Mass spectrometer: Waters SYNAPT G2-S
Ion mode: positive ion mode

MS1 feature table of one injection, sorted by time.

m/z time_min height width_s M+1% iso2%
895.612 14.19 4.1e2 43 - -
850.568 14.19 4.1e2 19 - -
628.363 14.19 4.0e2 19 99 -
240.236 14.24 3.0e3 124 - -
874.510 14.24 2.6e3 32 58 34
628.587 14.24 1.3e3 20 - -
797.535 14.24 7.5e2 20 - -
713.518 14.24 6.4e2 34 - -
629.487 14.24 5.7e2 71 - -
296.296 14.24 5.5e2 20 - -
739.540 14.24 5.4e2 39 - -
887.743 14.24 5.0e2 106 - -
301.289 14.24 4.5e2 92 - -
894.610 14.24 4.4e2 47 - -
953.754 14.24 4.2e2 41 - -
787.597 14.24 3.9e2 20 - -
838.561 14.28 6.0e3 124 33 9
933.556 14.28 3.5e3 48 57 -
342.313 14.28 2.5e3 102 - -
933.636 14.28 2.0e3 41 34 -
339.294 14.28 1.3e3 59 - -
771.523 14.28 9.6e2 54 - -
885.558 14.28 9.5e2 42 - -
628.512 14.28 9.5e2 19 42 -
963.805 14.28 7.6e2 25 - -
689.510 14.28 6.5e2 18 - -
929.748 14.28 6.2e2 27 - -
950.814 14.28 6.1e2 57 - -
951.542 14.28 6.0e2 41 - -
552.513 14.28 5.5e2 42 - -
627.606 14.28 5.3e2 34 - -
907.050 14.28 5.2e2 14 - -
616.511 14.28 4.6e2 77 - -
312.366 14.28 4.6e2 17 - -
794.607 14.28 4.5e2 18 - -
281.251 14.28 4.1e2 29 - -
907.526 14.28 4.0e2 13 - -
564.513 14.28 4.0e2 41 - -
623.515 14.28 3.9e2 16 - -
858.536 14.31 7.7e3 57 68 12
603.541 14.31 6.6e3 84 - -
615.542 14.31 1.2e3 44 - -
343.300 14.31 1.2e3 102 - -
913.573 14.31 9.1e2 44 - -
649.519 14.31 7.9e2 17 - -
792.673 14.31 7.7e2 18 - -
605.484 14.31 6.7e2 25 - -
789.557 14.31 5.3e2 79 - -
628.614 14.31 4.5e2 23 - -
884.717 14.31 4.1e2 11 - -
479.377 14.31 3.9e2 30 - -
468.380 14.31 3.8e2 23 - -
931.539 14.35 2.0e3 61 - -
795.520 14.35 5.8e2 23 - -
697.587 14.35 5.2e2 11 - -
494.394 14.35 4.4e2 21 - -
441.302 14.35 4.2e2 38 - -
813.512 14.35 4.1e2 46 - -
605.548 14.38 8.0e2 65 - -
608.367 14.38 7.1e2 9 - -
628.495 14.38 4.5e2 13 - -
688.164 14.44 1.5e3 56 34 -
927.739 14.44 6.1e2 32 - -
584.340 14.44 4.0e2 13 - -
839.578 14.47 7.6e2 11 - -
655.572 14.47 5.2e2 11 - -
771.622 14.47 5.1e2 50 - -
98.977 14.50 2.4e3 11 - -
187.147 14.50 8.6e2 11 - -
325.217 14.50 6.0e2 13 - -
1034.397 14.54 2.5e3 13 68 -
517.701 14.54 2.3e3 6 - -
1020.379 14.54 1.2e3 8 - -
768.131 14.57 3.5e4 10 25 -
790.113 14.57 6.9e3 10 - -
428.042 14.57 5.9e3 10 - -
380.124 14.61 3.5e3 8 - -
366.144 14.61 2.5e3 14 - -
759.239 14.66 3.6e3 9 - -
